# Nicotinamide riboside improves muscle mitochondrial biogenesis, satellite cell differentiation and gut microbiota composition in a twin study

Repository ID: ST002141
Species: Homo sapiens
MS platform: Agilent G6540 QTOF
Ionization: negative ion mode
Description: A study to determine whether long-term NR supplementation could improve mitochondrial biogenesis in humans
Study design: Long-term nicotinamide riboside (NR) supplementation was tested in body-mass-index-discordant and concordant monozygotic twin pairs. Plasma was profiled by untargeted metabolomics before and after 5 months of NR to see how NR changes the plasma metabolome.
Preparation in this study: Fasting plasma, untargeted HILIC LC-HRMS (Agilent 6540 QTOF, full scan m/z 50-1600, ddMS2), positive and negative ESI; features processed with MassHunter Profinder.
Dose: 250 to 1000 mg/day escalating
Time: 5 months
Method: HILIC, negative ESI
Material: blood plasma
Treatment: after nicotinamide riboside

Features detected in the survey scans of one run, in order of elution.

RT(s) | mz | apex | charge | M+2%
62 | 240.991 | 1.0e3 | - | -
62 | 733.004 | 9.9e2 | - | -
62 | 737.000 | 9.8e2 | - | -
62 | 717.518 | 9.7e2 | - | -
62 | 763.005 | 9.7e2 | - | -
62 | 659.001 | 9.6e2 | - | -
62 | 899.011 | 9.6e2 | - | -
62 | 673.004 | 9.4e2 | - | -
62 | 943.013 | 9.1e2 | - | -
62 | 752.997 | 9.1e2 | - | -
62 | 929.009 | 9.1e2 | - | -
62 | 851.011 | 9.0e2 | - | -
62 | 328.995 | 8.9e2 | - | -
62 | 272.992 | 8.8e2 | - | -
62 | 620.998 | 8.8e2 | - | -
62 | 869.010 | 8.6e2 | - | -
62 | 877.007 | 8.2e2 | - | -
62 | 927.006 | 8.1e2 | - | -
63 | 731.005 | 1.3e3 | - | -
63 | 360.994 | 1.3e3 | - | -
63 | 342.989 | 1.3e3 | - | -
63 | 370.996 | 1.3e3 | - | -
63 | 568.999 | 1.2e3 | - | -
63 | 586.997 | 1.2e3 | - | -
63 | 436.990 | 1.2e3 | - | -
63 | 461.000 | 1.1e3 | - | -
63 | 286.994 | 1.1e3 | - | -
63 | 256.996 | 1.1e3 | - | -
63 | 228.991 | 1.0e3 | - | -
63 | 526.995 | 1.0e3 | - | -
63 | 705.005 | 1.0e3 | - | -
63 | 827.003 | 9.8e2 | - | -
63 | 592.993 | 9.8e2 | - | -
63 | 176.998 | 9.5e2 | - | -
63 | 685.000 | 9.4e2 | - | -
63 | 310.995 | 9.3e2 | - | -
63 | 651.002 | 9.2e2 | - | -
63 | 709.003 | 9.2e2 | - | -
63 | 785.003 | 9.1e2 | - | -
63 | 797.003 | 8.5e2 | - | -
64 | 334.994 | 1.2e3 | - | -
64 | 532.999 | 1.2e3 | - | -
64 | 727.004 | 1.0e3 | - | -
64 | 895.007 | 9.2e2 | - | -
64 | 208.984 | 8.7e2 | - | -
64 | 794.999 | 8.6e2 | - | -
64 | 937.017 | 8.2e2 | - | -
64 | 250.994 | 1.1e3 | - | -
64 | 378.995 | 1.1e3 | - | -
64 | 593.004 | 1.0e3 | - | -
64 | 663.003 | 9.5e2 | - | -
64 | 346.998 | 9.2e2 | - | -
65 | 492.996 | 1.2e3 | - | -
65 | 379.000 | 1.1e3 | - | -
65 | 583.000 | 1.1e3 | - | -
65 | 520.991 | 9.6e2 | - | -
65 | 903.012 | 8.3e2 | - | -
65 | 486.998 | 1.1e3 | - | -
65 | 501.000 | 1.1e3 | - | -
65 | 766.994 | 1.1e3 | - | -
66 | 610.996 | 8.6e2 | - | -
67 | 681.000 | 1.0e3 | - | -
67 | 748.997 | 8.5e2 | - | -
67 | 426.989 | 1.2e3 | - | -
67 | 678.997 | 1.0e3 | - | -
68 | 423.004 | 1.1e3 | - | -
68 | 807.005 | 8.9e2 | - | -
68 | 847.007 | 8.1e2 | - | -
68 | 600.997 | 1.2e3 | - | -
68 | 447.000 | 9.8e2 | - | -
68 | 608.984 | 9.5e2 | - | -
68 | 687.006 | 8.9e2 | - | -
69 | 544.992 | 1.2e3 | - | -
69 | 256.989 | 9.3e2 | - | -
69 | 212.980 | 9.0e2 | - | -
69 | 636.350 | 8.8e2 | - | -
69 | 1033.999 | 8.4e2 | 1 | -
70 | 322.995 | 1.1e3 | - | -
70 | 634.335 | 1.1e3 | - | -
70 | 394.988 | 1.2e3 | - | -
70 | 569.004 | 1.1e3 | - | -
70 | 436.997 | 1.1e3 | - | -
70 | 587.005 | 1.1e3 | - | -
70 | 715.003 | 1.0e3 | - | -
70 | 242.991 | 9.6e2 | - | -
70 | 789.005 | 9.6e2 | - | -
70 | 646.991 | 9.5e2 | - | -
70 | 723.002 | 9.4e2 | - | -
70 | 371.000 | 8.4e2 | - | -
70 | 526.996 | 8.1e2 | - | -
71 | 510.255 | 1.1e3 | - | -
71 | 765.000 | 1.1e3 | - | -
71 | 473.003 | 1.0e3 | - | -
71 | 647.004 | 9.8e2 | - | -
71 | 762.998 | 9.7e2 | - | -
71 | 519.002 | 9.6e2 | - | -
71 | 696.998 | 9.5e2 | - | -
71 | 520.997 | 9.2e2 | - | -
71 | 701.003 | 8.9e2 | - | -
71 | 767.002 | 8.7e2 | - | -
71 | 783.007 | 8.7e2 | - | -
71 | 426.996 | 8.1e2 | - | -
71 | 318.991 | 1.2e3 | - | -
71 | 524.997 | 1.2e3 | - | -
71 | 226.991 | 1.2e3 | - | -
71 | 370.995 | 1.2e3 | - | -
71 | 567.003 | 1.2e3 | - | -
71 | 683.008 | 1.1e3 | - | -
71 | 554.302 | 1.1e3 | - | -
71 | 332.997 | 1.1e3 | - | -
71 | 302.989 | 1.0e3 | - | -
71 | 402.992 | 1.0e3 | - | -
71 | 717.007 | 9.8e2 | - | -
71 | 667.000 | 9.4e2 | - | -
71 | 691.003 | 9.3e2 | - | -
71 | 757.005 | 9.1e2 | - | -
71 | 675.010 | 8.9e2 | - | -
72 | 400.997 | 1.2e3 | - | -
72 | 480.995 | 1.1e3 | - | -
72 | 523.005 | 1.1e3 | - | -
72 | 286.987 | 1.1e3 | - | -
72 | 570.997 | 1.0e3 | - | -
72 | 727.005 | 8.9e2 | - | -
72 | 685.004 | 8.6e2 | - | -
72 | 891.012 | 8.2e2 | - | -
72 | 695.005 | 8.2e2 | - | -
72 | 865.007 | 8.1e2 | - | -
73 | 470.997 | 1.2e3 | - | -
73 | 707.004 | 1.1e3 | - | -
73 | 556.998 | 9.9e2 | - | -
73 | 739.010 | 9.7e2 | - | -
73 | 474.993 | 9.7e2 | - | -
73 | 721.002 | 9.7e2 | - | -
73 | 396.994 | 9.6e2 | - | -
73 | 837.007 | 9.2e2 | - | -
73 | 498.996 | 1.1e3 | - | -
73 | 705.006 | 9.7e2 | - | -
73 | 763.007 | 8.9e2 | - | -
73 | 236.980 | 8.1e2 | - | -
74 | 439.000 | 1.3e3 | - | -
74 | 298.997 | 1.1e3 | - | -
74 | 304.992 | 9.1e2 | - | -
75 | 655.000 | 1.1e3 | - | -
75 | 520.992 | 1.1e3 | - | -
75 | 354.993 | 9.6e2 | - | -
75 | 320.999 | 9.5e2 | - | -
75 | 280.993 | 9.3e2 | - | -
75 | 445.001 | 9.1e2 | - | -
75 | 470.991 | 1.2e3 | - | -
75 | 400.993 | 1.2e3 | - | -
75 | 430.996 | 1.1e3 | - | -
75 | 672.996 | 9.6e2 | - | -
76 | 434.992 | 1.1e3 | - | -
76 | 801.008 | 9.2e2 | - | -
76 | 697.006 | 9.0e2 | - | -
76 | 438.996 | 1.2e3 | - | -
76 | 558.333 | 1.1e3 | - | -
76 | 318.987 | 1.0e3 | - | -
76 | 262.995 | 8.3e2 | - | -
76 | 639.002 | 8.1e2 | - | -
77 | 1089.708 | 1.3e3 | 1 | -
77 | 316.991 | 1.1e3 | - | -
77 | 514.993 | 9.9e2 | - | -
77 | 781.004 | 9.1e2 | - | -
77 | 815.007 | 8.6e2 | - | -
77 | 682.998 | 8.2e2 | - | -
78 | 556.317 | 1.3e3 | - | -
78 | 424.993 | 1.1e3 | - | -
78 | 421.001 | 1.0e3 | - | -
78 | 729.003 | 9.1e2 | - | -
78 | 771.008 | 8.7e2 | - | -
78 | 512.272 | 1.1e3 | - | -
78 | 306.999 | 1.1e3 | - | -
78 | 586.314 | 1.0e3 | - | -
78 | 614.996 | 9.0e2 | - | -
78 | 212.996 | 9.0e2 | - | -
78 | 794.996 | 8.9e2 | - | -
78 | 518.995 | 8.9e2 | - | -
78 | 751.000 | 8.6e2 | - | -
79 | 422.999 | 1.2e3 | - | -
79 | 506.997 | 1.1e3 | - | -
79 | 659.008 | 8.8e2 | - | -
79 | 380.998 | 8.7e2 | - | -
79 | 873.012 | 8.1e2 | - | -
79 | 416.996 | 1.2e3 | - | -
79 | 554.302 | 1.0e3 | - | -
79 | 322.993 | 9.9e2 | - | -
79 | 769.011 | 9.4e2 | - | -
79 | 504.309 | 9.1e2 | - | -
79 | 526.997 | 9.0e2 | - | -
79 | 825.008 | 8.7e2 | - | -
79 | 616.993 | 8.4e2 | - | -
79 | 853.009 | 8.2e2 | - | -
80 | 320.998 | 1.2e3 | - | -
80 | 484.996 | 1.1e3 | - | -
80 | 534.996 | 1.1e3 | - | -
80 | 605.006 | 1.0e3 | - | -
80 | 643.005 | 9.9e2 | - | -
80 | 272.999 | 9.5e2 | - | -
80 | 657.000 | 9.5e2 | - | -
